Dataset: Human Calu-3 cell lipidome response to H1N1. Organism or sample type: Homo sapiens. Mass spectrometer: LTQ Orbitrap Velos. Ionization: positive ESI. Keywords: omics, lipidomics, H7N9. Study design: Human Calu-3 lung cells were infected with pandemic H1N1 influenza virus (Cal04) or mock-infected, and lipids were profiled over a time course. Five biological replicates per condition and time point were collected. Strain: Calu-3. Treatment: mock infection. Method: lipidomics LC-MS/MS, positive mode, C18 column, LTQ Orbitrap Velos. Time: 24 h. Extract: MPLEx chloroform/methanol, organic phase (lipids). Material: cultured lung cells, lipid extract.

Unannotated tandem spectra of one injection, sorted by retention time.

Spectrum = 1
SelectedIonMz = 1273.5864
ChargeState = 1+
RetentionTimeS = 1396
mz | rel. int.
----- | -----
525.3424 | 14
581.2589 | 47
637.3367 | 100
638.3573 | 3

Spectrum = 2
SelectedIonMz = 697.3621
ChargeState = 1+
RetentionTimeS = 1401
mz | rel. int.
----- | -----
101.9386 | 2
102.0507 | 3
118.1506 | 3
139.9196 | 2
145.9559 | 3
169.1554 | 3
195.1764 | 2
243.9437 | 2
393.0801 | 7
469.1005 | 4
525.1752 | 24
526.1543 | 5
527.1589 | 3
581.2339 | 100
637.2960 | 25
659.2753 | 6

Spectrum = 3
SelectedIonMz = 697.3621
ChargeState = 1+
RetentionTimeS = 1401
mz | rel. int.
----- | -----
311.1454 | 39
372.3094 | 8
454.2469 | 46
523.7209 | 8
534.8695 | 53
541.4525 | 43
553.4075 | 9
585.6198 | 32
599.3829 | 44
619.4081 | 21
637.2791 | 100
641.3808 | 17
653.2184 | 42
654.3786 | 47
659.3967 | 47
677.6735 | 10

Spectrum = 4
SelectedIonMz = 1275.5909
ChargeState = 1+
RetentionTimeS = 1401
mz | rel. int.
----- | -----
413.1158 | 4
470.3602 | 3
471.0887 | 2
525.2440 | 9
526.2061 | 12
527.2681 | 4
581.2896 | 58
582.3129 | 59
583.3390 | 26
637.3846 | 45
638.3542 | 100
639.4711 | 80
1142.2003 | 1
1229.2118 | 1
1237.1537 | 3

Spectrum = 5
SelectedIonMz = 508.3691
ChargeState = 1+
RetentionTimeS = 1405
mz | rel. int.
----- | -----
104.0690 | 75
308.3291 | 22
421.3760 | 100
440.4221 | 34
447.1310 | 14
451.4387 | 36
452.1234 | 38
472.8407 | 18
506.1016 | 16

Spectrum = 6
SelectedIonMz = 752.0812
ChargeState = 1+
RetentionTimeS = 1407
mz | rel. int.
----- | -----
100.1111 | 2
111.0425 | 2
114.0900 | 7
115.0740 | 49
125.0584 | 4
143.0684 | 100
171.0629 | 22
184.0719 | 2
222.1820 | 3
248.1973 | 2
304.2599 | 11
337.0154 | 2
469.0824 | 1
470.0873 | 2
525.1533 | 5
581.2163 | 2
582.2158 | 1
647.0403 | 7

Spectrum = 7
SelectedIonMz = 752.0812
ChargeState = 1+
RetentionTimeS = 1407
mz | rel. int.
----- | -----
143.0496 | 4
171.0168 | 7
201.1015 | 3
248.1319 | 3
304.3344 | 15
367.1049 | 4
407.2201 | 4
434.1024 | 5
606.4100 | 4
618.7874 | 10
693.3374 | 16
694.1908 | 4
697.2471 | 44
710.4409 | 3
717.0776 | 4
734.9845 | 100
735.7421 | 5
746.4148 | 4

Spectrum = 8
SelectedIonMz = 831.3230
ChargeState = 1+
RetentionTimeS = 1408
mz | rel. int.
----- | -----
467.9440 | 21
536.5031 | 40
611.2312 | 66
613.0720 | 43
617.6187 | 29
679.4052 | 48
695.3151 | 34
706.5400 | 18
713.5773 | 20
717.5410 | 63
725.2350 | 41
744.7432 | 100
749.3022 | 19
768.8918 | 48
783.7933 | 46
809.8359 | 57
821.9108 | 65
826.2858 | 34

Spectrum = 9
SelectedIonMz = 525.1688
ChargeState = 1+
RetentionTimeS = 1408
mz | rel. int.
----- | -----
141.0686 | 8
147.1155 | 2
159.0789 | 4
169.0743 | 3
175.0137 | 2
227.0445 | 8
239.0443 | 35
240.0477 | 4
283.1066 | 5
295.1067 | 4
313.1169 | 2
337.0202 | 16
393.0829 | 6
413.0508 | 15
414.0543 | 3
469.1129 | 84
470.1158 | 19
525.1741 | 100

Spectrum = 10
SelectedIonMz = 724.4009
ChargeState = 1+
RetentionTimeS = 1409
mz | rel. int.
----- | -----
184.8569 | 19
247.1967 | 18
385.7554 | 37
440.0377 | 29
549.0730 | 100
553.3849 | 13
574.4816 | 9
677.3850 | 37
697.5830 | 20
706.8596 | 65

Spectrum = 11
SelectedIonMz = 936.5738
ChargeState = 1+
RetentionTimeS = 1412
mz | rel. int.
----- | -----
242.9842 | 5
282.3176 | 31
300.2801 | 100
300.9236 | 12
322.1804 | 18
331.1897 | 4
518.6275 | 4
604.7126 | 3
632.2972 | 4
659.5013 | 7
775.3494 | 6
777.1838 | 4
817.3389 | 4
843.4653 | 7
875.2737 | 5
893.1926 | 3
896.4553 | 15
918.6996 | 12

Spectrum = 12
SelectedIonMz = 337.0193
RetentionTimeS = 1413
mz | rel. int.
----- | -----
98.9832 | 3
129.0685 | 1
133.0034 | 1
141.0683 | 9
151.0137 | 14
159.0786 | 6
163.0136 | 21
169.0740 | 3
175.0133 | 13
181.0239 | 4
187.0132 | 3
221.0335 | 1
227.0441 | 12
239.0439 | 3
254.9787 | 3
257.0543 | 2
307.0096 | 2
337.0197 | 100

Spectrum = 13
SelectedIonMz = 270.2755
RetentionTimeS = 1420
mz | rel. int.
----- | -----
158.1519 | 13
270.2757 | 100

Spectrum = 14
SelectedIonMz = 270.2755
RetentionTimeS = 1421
mz | rel. int.
----- | -----
98.1302 | 7
158.1634 | 100
159.1496 | 15
197.1392 | 7
212.0687 | 23
213.9455 | 7
228.1904 | 16
252.2025 | 32
253.0502 | 36

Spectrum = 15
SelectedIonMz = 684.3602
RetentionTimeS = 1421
mz | rel. int.
----- | -----
149.0428 | 7
221.0811 | 12
225.0397 | 7
239.0920 | 4
281.0498 | 3
299.0575 | 4
341.0132 | 17
355.0652 | 22
359.0238 | 27
429.0822 | 25
522.2589 | 6
526.1702 | 3
527.1813 | 6
569.3945 | 9
582.2381 | 30
583.2404 | 85
638.3005 | 8
639.3029 | 100

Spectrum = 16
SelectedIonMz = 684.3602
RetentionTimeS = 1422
mz | rel. int.
----- | -----
265.1717 | 25
342.1233 | 40
343.2619 | 32
429.2589 | 41
430.1201 | 66
495.5667 | 56
561.3539 | 25
586.6871 | 49
613.8113 | 37
625.9113 | 90
628.8809 | 23
638.7352 | 99
639.4055 | 100
641.6791 | 25
652.3536 | 30
664.4124 | 20
666.4396 | 22
667.5970 | 76

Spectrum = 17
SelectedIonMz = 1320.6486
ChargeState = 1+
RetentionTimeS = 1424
mz | rel. int.
----- | -----
321.3342 | 15
684.4563 | 45
865.6238 | 26
936.1890 | 16
964.7089 | 26
998.1793 | 24
1163.8031 | 30
1179.2106 | 20
1204.4493 | 17
1216.0052 | 31
1236.2170 | 30
1239.5010 | 17
1257.8929 | 20
1260.5333 | 100
1282.0356 | 14
1288.7134 | 77
1298.8676 | 59
1302.8241 | 35

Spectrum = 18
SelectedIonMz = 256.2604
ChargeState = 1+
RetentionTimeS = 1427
mz | rel. int.
----- | -----
60.0850 | 33
86.1131 | 11
130.0368 | 8
168.0838 | 5
172.1963 | 17
184.0467 | 9
196.1010 | 20
197.1716 | 5
200.1879 | 8
202.0186 | 5
208.1737 | 6
212.1710 | 7
214.1641 | 16
220.2323 | 14
224.2692 | 6
228.2690 | 11
238.2173 | 100
239.0681 | 56

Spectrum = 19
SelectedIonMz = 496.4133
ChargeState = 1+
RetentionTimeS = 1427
mz | rel. int.
----- | -----
97.0999 | 4
104.1058 | 100
111.1151 | 3
113.1314 | 2
117.0897 | 5
133.0842 | 84
151.0942 | 2
177.1097 | 22
184.0706 | 33
195.1203 | 5
239.1453 | 4
241.2467 | 2
283.1711 | 12
285.2762 | 4
329.3054 | 1
364.0147 | 5
435.2182 | 2
479.3864 | 3

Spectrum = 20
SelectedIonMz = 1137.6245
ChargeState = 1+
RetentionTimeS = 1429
mz | rel. int.
----- | -----
509.0757 | 26
565.4297 | 19
599.3120 | 14
653.3158 | 27
775.1864 | 39
797.8739 | 31
824.9613 | 47
843.7786 | 32
899.7948 | 70
1007.8065 | 71
1022.2422 | 48
1030.6588 | 49
1066.5710 | 28
1077.4237 | 94
1079.8783 | 48
1089.6051 | 68
1120.0551 | 100

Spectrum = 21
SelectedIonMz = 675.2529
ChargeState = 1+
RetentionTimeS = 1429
mz | rel. int.
----- | -----
184.0706 | 3
375.0545 | 1
413.1027 | 1
431.1123 | 2
451.0795 | 26
507.1409 | 86
517.2478 | 1
559.2875 | 1
563.2032 | 100
619.2636 | 5

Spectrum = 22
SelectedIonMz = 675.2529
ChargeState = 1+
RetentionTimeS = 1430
mz | rel. int.
----- | -----
381.6744 | 1
461.2805 | 1
524.1649 | 2
560.4063 | 1
563.2004 | 13
601.6826 | 1
612.3021 | 2
619.2983 | 100
639.3051 | 2
647.9305 | 1
656.7032 | 1
657.5193 | 4
658.5011 | 2

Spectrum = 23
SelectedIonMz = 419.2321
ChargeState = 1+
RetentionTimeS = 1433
mz | rel. int.
----- | -----
117.0234 | 21
167.0202 | 2
181.0730 | 2
193.0409 | 15
219.0654 | 5
221.0390 | 45
245.0792 | 1
275.0559 | 1
297.1102 | 100
323.1215 | 3
341.1903 | 1
401.1824 | 3

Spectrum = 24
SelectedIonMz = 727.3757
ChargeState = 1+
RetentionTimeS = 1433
mz | rel. int.
----- | -----
101.0288 | 6
109.0443 | 6
155.1281 | 5
179.2309 | 7
184.0714 | 16
207.7780 | 8
236.0535 | 6
278.8988 | 6
313.1094 | 12
369.1780 | 37
557.2009 | 12
580.0984 | 6
613.2585 | 80
669.3210 | 100
700.2249 | 12

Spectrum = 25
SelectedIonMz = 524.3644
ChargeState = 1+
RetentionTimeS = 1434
mz | rel. int.
----- | -----
104.1058 | 36
124.9983 | 1
184.0709 | 100
258.1067 | 2
341.3009 | 3
506.3538 | 8
524.3643 | 16

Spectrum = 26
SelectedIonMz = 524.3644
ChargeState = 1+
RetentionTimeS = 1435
mz | rel. int.
----- | -----
183.9834 | 33
317.3080 | 2
413.0597 | 1
469.1086 | 33
506.3539 | 100
507.3194 | 2

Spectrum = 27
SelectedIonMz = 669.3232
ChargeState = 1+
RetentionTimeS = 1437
mz | rel. int.
----- | -----
147.1148 | 4
175.0131 | 3
181.0237 | 62
189.0285 | 12
227.0437 | 10
239.0437 | 3
241.0594 | 5
245.0906 | 13
257.0543 | 4
283.1057 | 19
297.1209 | 3
313.1159 | 54
369.1779 | 100
383.1934 | 3
501.1366 | 6
557.1984 | 38
613.2603 | 26
669.3208 | 5

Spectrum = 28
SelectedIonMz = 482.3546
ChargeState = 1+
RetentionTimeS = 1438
mz | rel. int.
----- | -----
104.1058 | 100
124.9983 | 3
133.0841 | 1
184.0707 | 17
341.3008 | 13
482.3534 | 40

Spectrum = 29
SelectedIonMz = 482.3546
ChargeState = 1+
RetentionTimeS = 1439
mz | rel. int.
----- | -----
104.0712 | 71
184.0081 | 4
310.0573 | 3
341.2490 | 100
341.8842 | 7
397.2379 | 6
398.2379 | 2
421.2108 | 11
422.2371 | 4
423.2594 | 7
425.5041 | 2
426.2504 | 2
437.2748 | 4
438.3584 | 3
451.3552 | 5
464.3138 | 76
465.3347 | 40
473.9099 | 3

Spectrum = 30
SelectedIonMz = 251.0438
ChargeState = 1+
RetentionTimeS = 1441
mz | rel. int.
----- | -----
97.0964 | 4
117.1314 | 11
135.1099 | 8
149.1615 | 13
155.0921 | 2
163.1844 | 8
173.1373 | 2
175.0574 | 25
191.1439 | 15
207.1921 | 2
209.0692 | 8
215.1359 | 10
222.0962 | 3
232.2730 | 12
233.1719 | 100
234.1113 | 2
242.2695 | 4
245.0598 | 3

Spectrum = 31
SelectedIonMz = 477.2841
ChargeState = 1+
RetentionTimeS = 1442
mz | rel. int.
----- | -----
222.0736 | 9
337.0924 | 12
337.7950 | 10
357.2180 | 35
365.3914 | 12
373.2087 | 34
401.4556 | 9
415.4683 | 12
417.2745 | 37
420.9879 | 13
431.2119 | 11
432.9957 | 11
435.1703 | 9
445.5164 | 12
458.5057 | 35
459.4005 | 100
460.3629 | 77
468.0620 | 24

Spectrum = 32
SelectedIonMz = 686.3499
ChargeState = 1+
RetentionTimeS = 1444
mz | rel. int.
----- | -----
342.0990 | 6
355.1212 | 6
356.0869 | 6
357.1795 | 4
429.1647 | 20
430.0944 | 15
431.0870 | 47
459.2579 | 5
546.3934 | 18
600.6064 | 5
601.3138 | 4
626.0520 | 6
627.3943 | 5
630.3211 | 5
650.3551 | 6
667.5515 | 4
668.6164 | 17
669.5443 | 100

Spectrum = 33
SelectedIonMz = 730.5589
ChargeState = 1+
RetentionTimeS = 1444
mz | rel. int.
----- | -----
97.0999 | 8
104.1056 | 1
111.1155 | 5
117.0896 | 14
127.1455 | 1
131.0685 | 4
133.0842 | 100
164.9173 | 1
175.0917 | 1
177.1098 | 16
184.0705 | 19
191.1411 | 2
329.9544 | 5
330.9563 | 37
339.2841 | 3
348.9656 | 2
390.0292 | 11
523.4678 | 1

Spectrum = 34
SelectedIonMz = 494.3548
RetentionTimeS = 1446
mz | rel. int.
----- | -----
104.1116 | 31
124.9994 | 11
181.0181 | 55
184.0544 | 38
210.0582 | 11
240.1120 | 97
258.2447 | 15
315.3156 | 18
407.2770 | 22
409.1887 | 22
418.4499 | 10
436.4092 | 15
449.5434 | 11
453.3826 | 17
458.3701 | 12
459.4094 | 13
476.5143 | 100
477.4166 | 32

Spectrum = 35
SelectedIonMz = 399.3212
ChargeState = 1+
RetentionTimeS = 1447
mz | rel. int.
----- | -----
95.0843 | 8
97.0636 | 68
109.0634 | 77
109.0997 | 12
121.0995 | 7
123.0788 | 8
127.1100 | 11
133.0993 | 6
135.1148 | 8
159.1146 | 6
199.0698 | 7
203.1765 | 7
269.1860 | 7
271.2014 | 11
309.2744 | 69
310.2780 | 35
381.3098 | 31
399.3228 | 100

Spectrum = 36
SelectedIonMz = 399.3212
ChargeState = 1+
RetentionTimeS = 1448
mz | rel. int.
----- | -----
109.0740 | 5
177.1636 | 4
199.0930 | 6
203.1550 | 5
255.1824 | 9
257.1956 | 5
269.1650 | 13
271.1814 | 17
285.2495 | 5
295.2383 | 5
297.2093 | 5
299.1567 | 32
309.3118 | 41
310.2807 | 18
311.2479 | 4
325.2915 | 5
363.3167 | 13
381.3340 | 100

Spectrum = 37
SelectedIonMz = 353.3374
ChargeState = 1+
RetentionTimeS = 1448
mz | rel. int.
----- | -----
95.0844 | 45
97.1000 | 47
109.0998 | 100
111.1154 | 47
121.0995 | 9
123.1153 | 82
125.1308 | 16
127.1101 | 19
135.1149 | 11
137.1306 | 48
149.1304 | 30
151.1460 | 63
163.1457 | 10
165.1616 | 18
177.1612 | 12
191.1766 | 35
193.1922 | 14
353.3388 | 12

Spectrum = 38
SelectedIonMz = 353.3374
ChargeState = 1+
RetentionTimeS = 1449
mz | rel. int.
----- | -----
109.0663 | 61
111.1146 | 19
123.1656 | 67
125.0889 | 25
137.1376 | 41
139.1390 | 19
151.0938 | 100
165.1172 | 55
179.1895 | 22
191.2028 | 51
193.1335 | 92
207.2055 | 27
233.2918 | 31
275.3105 | 35
291.3619 | 21
309.3408 | 28
317.3082 | 94
335.3025 | 80

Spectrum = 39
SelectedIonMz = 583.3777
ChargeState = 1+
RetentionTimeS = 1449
mz | rel. int.
----- | -----
163.1097 | 3
219.1712 | 100
337.0189 | 2
338.0228 | 2
339.0248 | 2
393.0820 | 2
394.0845 | 4
395.0861 | 4
470.1126 | 2
471.1172 | 3
526.1759 | 5
527.1786 | 17

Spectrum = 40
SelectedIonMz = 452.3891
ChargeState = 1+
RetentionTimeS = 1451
mz | rel. int.
----- | -----
97.1002 | 1
133.0841 | 11
155.0085 | 3
177.1088 | 2
239.1450 | 2
258.2753 | 5
280.2959 | 100
298.3061 | 31
376.0529 | 2
378.2716 | 7
434.2966 | 4

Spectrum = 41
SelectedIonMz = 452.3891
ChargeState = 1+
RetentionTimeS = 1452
mz | rel. int.
----- | -----
258.2838 | 3
280.2988 | 3
298.2975 | 24
392.3003 | 1
396.2376 | 1
409.2312 | 1
433.4064 | 1
434.3273 | 81
435.3685 | 100
436.3713 | 2

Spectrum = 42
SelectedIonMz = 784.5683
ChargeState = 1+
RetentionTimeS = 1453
mz | rel. int.
----- | -----
124.9985 | 1
133.0841 | 13
177.1092 | 2
184.0705 | 25
207.9951 | 5
309.2743 | 100

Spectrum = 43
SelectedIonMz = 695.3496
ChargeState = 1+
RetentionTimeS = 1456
mz | rel. int.
----- | -----
184.0620 | 29
294.9225 | 36
439.2404 | 21
520.3178 | 22
546.4033 | 39
574.7833 | 21
597.6326 | 30
607.5828 | 29
610.3283 | 70
621.0666 | 21
632.4177 | 27
635.3587 | 100
636.3141 | 53
637.3820 | 34
639.2598 | 34
677.6051 | 69
678.5372 | 37
686.4854 | 27

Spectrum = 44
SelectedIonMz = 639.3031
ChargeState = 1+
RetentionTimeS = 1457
mz | rel. int.
----- | -----
147.1154 | 1
337.0192 | 3
338.0224 | 3
339.0245 | 2
393.0810 | 5
394.0846 | 9
395.0861 | 7
470.1149 | 2
471.1173 | 3
525.1732 | 2
526.1760 | 15
527.1788 | 34
581.2382 | 1
582.2380 | 22
583.2407 | 100
639.3031 | 15

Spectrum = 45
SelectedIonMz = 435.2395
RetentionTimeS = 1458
mz | rel. int.
----- | -----
98.9830 | 24
124.9981 | 4
133.0842 | 1
183.0392 | 1
184.0706 | 4
210.9469 | 3
228.9991 | 2
280.2963 | 2
281.2999 | 1
323.1151 | 15
379.1772 | 100
435.2430 | 3

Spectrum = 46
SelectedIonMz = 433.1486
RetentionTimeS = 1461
mz | rel. int.
----- | -----
98.9830 | 100
147.1140 | 1
208.9503 | 23
210.9471 | 35
212.9436 | 4
244.9943 | 7
320.9152 | 7
321.0242 | 8
322.9120 | 4
377.0875 | 27
433.1481 | 42

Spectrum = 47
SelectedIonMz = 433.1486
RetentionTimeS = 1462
mz | rel. int.
----- | -----
208.9099 | 3
210.8774 | 6
244.9576 | 1
279.2138 | 2
318.9505 | 7
320.0569 | 1
320.8954 | 68
322.0702 | 2
322.9055 | 47
377.0692 | 100
378.1110 | 1
397.2674 | 1
415.3303 | 4
416.2812 | 2

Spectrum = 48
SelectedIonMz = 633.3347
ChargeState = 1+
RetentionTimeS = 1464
mz | rel. int.
----- | -----
247.2895 | 19
400.8216 | 16
406.1614 | 27
433.2072 | 56
461.7762 | 19
472.1857 | 25
501.2564 | 21
513.7468 | 19
548.3526 | 100
559.3609 | 38
561.2921 | 23
573.4537 | 30
574.4154 | 37
575.4594 | 25
577.9509 | 19
615.4171 | 90
616.5619 | 25
626.2574 | 21

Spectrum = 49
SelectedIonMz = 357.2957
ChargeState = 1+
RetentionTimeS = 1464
mz | rel. int.
----- | -----
95.0844 | 8
101.0586 | 13
109.1000 | 4
115.0374 | 50
167.0830 | 9
191.0827 | 7
227.9222 | 15
239.2330 | 5
255.1339 | 16
267.9641 | 34
279.1323 | 4
287.0028 | 17
296.2910 | 25
301.1186 | 13
316.8536 | 88
317.8574 | 6
326.8485 | 23
357.2961 | 100

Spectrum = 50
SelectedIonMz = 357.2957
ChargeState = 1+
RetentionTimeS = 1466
mz | rel. int.
----- | -----
113.1485 | 11
115.0610 | 33
133.0332 | 25
190.0082 | 7
197.2200 | 5
227.1246 | 24
231.1263 | 10
245.1915 | 100
269.1439 | 14
277.3221 | 6
283.2897 | 6
297.2017 | 10
301.1661 | 22
311.3340 | 7
313.2625 | 11
339.2737 | 66
340.3303 | 14
357.2912 | 87

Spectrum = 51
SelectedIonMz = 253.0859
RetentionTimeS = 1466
mz | rel. int.
----- | -----
95.0844 | 20
108.9251 | 82
109.0998 | 19
116.9664 | 72
123.1154 | 11
126.9353 | 18
132.9611 | 25
133.0986 | 7
137.1303 | 8
150.9535 | 16
150.9718 | 6
168.9814 | 100
193.0000 | 14
195.0333 | 46
211.0277 | 9
229.9201 | 47
235.1267 | 11
239.9147 | 10

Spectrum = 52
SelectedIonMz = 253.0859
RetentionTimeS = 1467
mz | rel. int.
----- | -----
59.0752 | 21
125.1310 | 3
137.1614 | 3
167.1619 | 4
169.0140 | 7
174.9837 | 11
177.0703 | 10
179.0660 | 4
192.9722 | 44
195.0074 | 82
195.9308 | 4
197.1563 | 5
207.2039 | 13
208.2447 | 3
211.0040 | 62
217.1942 | 24
235.1552 | 100
236.1212 | 4

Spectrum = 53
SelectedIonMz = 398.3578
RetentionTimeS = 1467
mz | rel. int.
----- | -----
309.2747 | 100
398.3578 | 83

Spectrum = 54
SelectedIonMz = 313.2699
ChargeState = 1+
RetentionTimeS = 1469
mz | rel. int.
----- | -----
95.0844 | 11
97.1000 | 4
103.0741 | 2
105.0322 | 1
109.0998 | 8
111.1155 | 1
117.0894 | 1
123.1153 | 4
125.1312 | 1
137.1307 | 2
151.1460 | 1
165.1615 | 1
201.1821 | 1
221.2236 | 1
239.2334 | 4
257.2439 | 12
313.2695 | 100

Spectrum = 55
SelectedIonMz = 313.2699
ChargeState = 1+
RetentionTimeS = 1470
mz | rel. int.
----- | -----
81.0194 | 14
83.1174 | 12
95.1250 | 18
97.0249 | 9
109.0812 | 25
111.0802 | 8
123.0892 | 17
125.1389 | 10
137.0351 | 15
183.1228 | 14
205.0484 | 11
221.2076 | 14
235.0330 | 8
239.1657 | 94
253.1770 | 7
257.2401 | 100
281.2787 | 35
295.0804 | 26

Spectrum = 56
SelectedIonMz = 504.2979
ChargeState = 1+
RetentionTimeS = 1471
mz | rel. int.
----- | -----
120.9646 | 4
145.9958 | 3
164.0062 | 2
176.9898 | 1
195.0002 | 3
341.3008 | 11
381.2923 | 2
443.2471 | 14
445.2633 | 2
461.2577 | 100
504.2975 | 6

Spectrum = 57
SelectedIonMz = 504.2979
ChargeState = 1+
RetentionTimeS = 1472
mz | rel. int.
----- | -----
443.2732 | 100
444.2810 | 1
445.3263 | 3
461.2712 | 91
462.0150 | 4
486.3172 | 19
487.3282 | 10
496.0101 | 1

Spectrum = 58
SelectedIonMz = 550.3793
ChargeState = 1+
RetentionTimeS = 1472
mz | rel. int.
----- | -----
104.1058 | 43
124.9983 | 1
184.0708 | 100
258.1066 | 2
367.3156 | 2
532.3688 | 9
550.3792 | 17

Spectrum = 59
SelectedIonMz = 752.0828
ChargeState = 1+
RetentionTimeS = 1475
mz | rel. int.
----- | -----
115.0737 | 24
133.0840 | 13
135.0793 | 6
143.0682 | 59
171.0625 | 15
184.0708 | 33
213.1202 | 10
277.2148 | 6
283.2614 | 8
309.1258 | 6
465.2337 | 8
466.2281 | 7
526.2823 | 6
562.2443 | 100
593.3223 | 11
639.2311 | 6
653.4733 | 10
723.8520 | 6

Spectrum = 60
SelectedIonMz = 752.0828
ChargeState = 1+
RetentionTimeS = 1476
mz | rel. int.
----- | -----
171.0402 | 11
536.3454 | 4
562.1918 | 10
565.4777 | 6
593.2535 | 7
603.4750 | 4
609.3153 | 7
622.3892 | 5
653.7114 | 7
691.0298 | 3
691.8452 | 4
693.5762 | 10
695.3075 | 4
705.6501 | 4
707.5557 | 7
708.4926 | 4
733.3998 | 10
734.9382 | 100

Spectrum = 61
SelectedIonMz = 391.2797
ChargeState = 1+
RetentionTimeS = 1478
mz | rel. int.
----- | -----
71.0586 | 3
113.1216 | 17
133.0056 | 20
148.9856 | 39
167.0421 | 8
177.1328 | 12
195.0448 | 100
249.1305 | 3
250.9576 | 52
261.0333 | 17
279.1047 | 49
285.2562 | 29
303.1536 | 7
325.2701 | 3
329.3527 | 13
348.2961 | 6
373.2667 | 29
377.1120 | 5

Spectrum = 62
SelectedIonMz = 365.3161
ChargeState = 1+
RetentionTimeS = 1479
mz | rel. int.
----- | -----
161.0862 | 15
199.1821 | 14
201.1196 | 19
203.1613 | 13
213.0915 | 20
215.1397 | 12
227.1076 | 13
229.1295 | 13
239.1310 | 12
241.1542 | 18
253.1406 | 21
255.1779 | 100
269.1768 | 24
281.2404 | 13
283.1895 | 26
309.2040 | 35
323.2903 | 13
347.2310 | 17

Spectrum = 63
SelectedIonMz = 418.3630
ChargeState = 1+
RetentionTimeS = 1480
mz | rel. int.
----- | -----
127.0662 | 3
161.1835 | 3
255.2155 | 7
257.2192 | 3
271.1867 | 8
273.1766 | 4
283.3184 | 3
297.2956 | 7
299.3510 | 3
330.0418 | 3
355.4185 | 10
360.2397 | 4
365.3759 | 66
373.3953 | 3
382.4445 | 4
383.2848 | 100
400.3128 | 75
401.3937 | 24

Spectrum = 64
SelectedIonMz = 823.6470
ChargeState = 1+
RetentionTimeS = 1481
mz | rel. int.
----- | -----
301.1931 | 31
393.1328 | 27
449.5216 | 36
533.4030 | 21
566.4920 | 31
693.3264 | 29
735.4093 | 47
736.4388 | 28
741.5275 | 21
761.4956 | 37
763.4266 | 100
764.7323 | 93
779.4382 | 30
780.1243 | 26
791.6995 | 47
804.2928 | 23
805.9795 | 82
806.8605 | 53

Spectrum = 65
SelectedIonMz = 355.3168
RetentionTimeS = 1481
mz | rel. int.
----- | -----
95.0844 | 13
103.0739 | 14
109.0998 | 40
123.1152 | 12
135.1149 | 20
147.1147 | 16
149.1306 | 14
161.1304 | 18
175.1457 | 11
189.1607 | 13
203.1767 | 10
215.1761 | 11
243.2072 | 14
245.2233 | 12
266.9957 | 17
285.0058 | 100
295.1904 | 17
313.2009 | 13

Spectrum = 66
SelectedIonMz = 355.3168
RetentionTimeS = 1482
mz | rel. int.
----- | -----
127.0903 | 27
161.1478 | 30
189.0948 | 18
191.1827 | 17
200.9455 | 12
203.1372 | 16
215.2015 | 13
231.1742 | 13
233.1740 | 33
243.2346 | 37
245.1609 | 30
259.2044 | 17
266.9947 | 100
271.1533 | 25
285.2776 | 20
320.3826 | 16
337.1436 | 72
339.0291 | 12

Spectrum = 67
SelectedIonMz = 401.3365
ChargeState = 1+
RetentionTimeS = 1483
mz | rel. int.
----- | -----
127.0382 | 2
203.1479 | 1
231.0233 | 2
241.1817 | 2
245.2149 | 1
255.1326 | 4
257.1291 | 2
259.2405 | 2
273.1635 | 12
275.2292 | 1
301.1938 | 1
311.3337 | 1
312.2250 | 2
313.0891 | 1
341.2158 | 2
365.2867 | 16
383.2965 | 100
384.2122 | 2

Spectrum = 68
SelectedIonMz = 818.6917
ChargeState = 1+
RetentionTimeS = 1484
mz | rel. int.
----- | -----
482.3593 | 9
633.6504 | 37
638.2458 | 8
688.4000 | 17
717.5673 | 9
731.6627 | 16
733.0758 | 25
736.3916 | 8
738.7017 | 11
757.2805 | 13
758.7834 | 25
759.5646 | 22
769.2229 | 10
783.6571 | 8
795.7183 | 17
800.6608 | 39
801.5868 | 26
818.6897 | 100

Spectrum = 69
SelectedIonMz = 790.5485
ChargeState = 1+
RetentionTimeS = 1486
mz | rel. int.
----- | -----
395.2399 | 5
400.1519 | 4
504.2506 | 4
508.3861 | 3
537.4424 | 3
591.3807 | 10
597.7156 | 3
604.9341 | 3
605.6558 | 100
608.4355 | 3
650.2137 | 4
692.6439 | 5
730.3861 | 8
731.6915 | 17
732.3572 | 9
746.4414 | 4
772.5338 | 20
773.5861 | 11

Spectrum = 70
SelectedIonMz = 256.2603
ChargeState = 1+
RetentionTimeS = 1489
mz | rel. int.
----- | -----
99.0916 | 6
109.0867 | 4
131.1085 | 4
147.0782 | 3
157.1428 | 4
172.1219 | 5
173.0980 | 4
186.1028 | 6
195.0510 | 5
196.1768 | 8
196.9799 | 4
214.1162 | 8
220.1610 | 18
221.2169 | 5
222.1811 | 3
228.2445 | 4
238.2319 | 100
239.1917 | 68

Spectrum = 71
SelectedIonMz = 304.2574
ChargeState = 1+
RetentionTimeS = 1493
mz | rel. int.
----- | -----
126.0167 | 4
186.1281 | 11
212.1534 | 4
216.0770 | 9
219.0793 | 6
232.0891 | 3
243.1213 | 22
244.0065 | 8
246.0728 | 12
248.2520 | 18
258.1299 | 11
265.8027 | 5
267.8302 | 5
270.1535 | 5
277.0511 | 7
283.3372 | 3
286.2824 | 100
287.2135 | 28

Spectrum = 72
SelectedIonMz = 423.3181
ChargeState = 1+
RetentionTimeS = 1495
mz | rel. int.
----- | -----
195.1320 | 4
269.2675 | 5
293.1995 | 6
323.2161 | 4
335.2747 | 6
341.2386 | 4
363.2038 | 18
365.1627 | 10
377.2505 | 9
379.1510 | 4
380.1536 | 4
381.3836 | 6
382.4249 | 7
387.3863 | 10
393.2923 | 4
405.3373 | 100
406.3386 | 18
414.9936 | 22

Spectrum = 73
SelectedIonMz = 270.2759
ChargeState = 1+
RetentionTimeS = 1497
mz | rel. int.
----- | -----
85.0714 | 7
139.1550 | 5
158.1282 | 24
178.2078 | 5
185.2378 | 5
185.9943 | 8
195.2246 | 6
196.0410 | 4
206.1601 | 8
206.9353 | 21
209.1132 | 6
210.2065 | 10
212.1640 | 7
225.0978 | 13
235.2651 | 7
251.2975 | 4
252.2088 | 100
253.1111 | 87

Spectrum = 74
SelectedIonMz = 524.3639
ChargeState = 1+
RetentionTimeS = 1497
mz | rel. int.
----- | -----
104.1057 | 33
124.9976 | 1
184.0706 | 100
211.0907 | 1
242.9413 | 2
258.1060 | 1
266.9961 | 2
341.2994 | 2
506.3534 | 6
524.3572 | 54
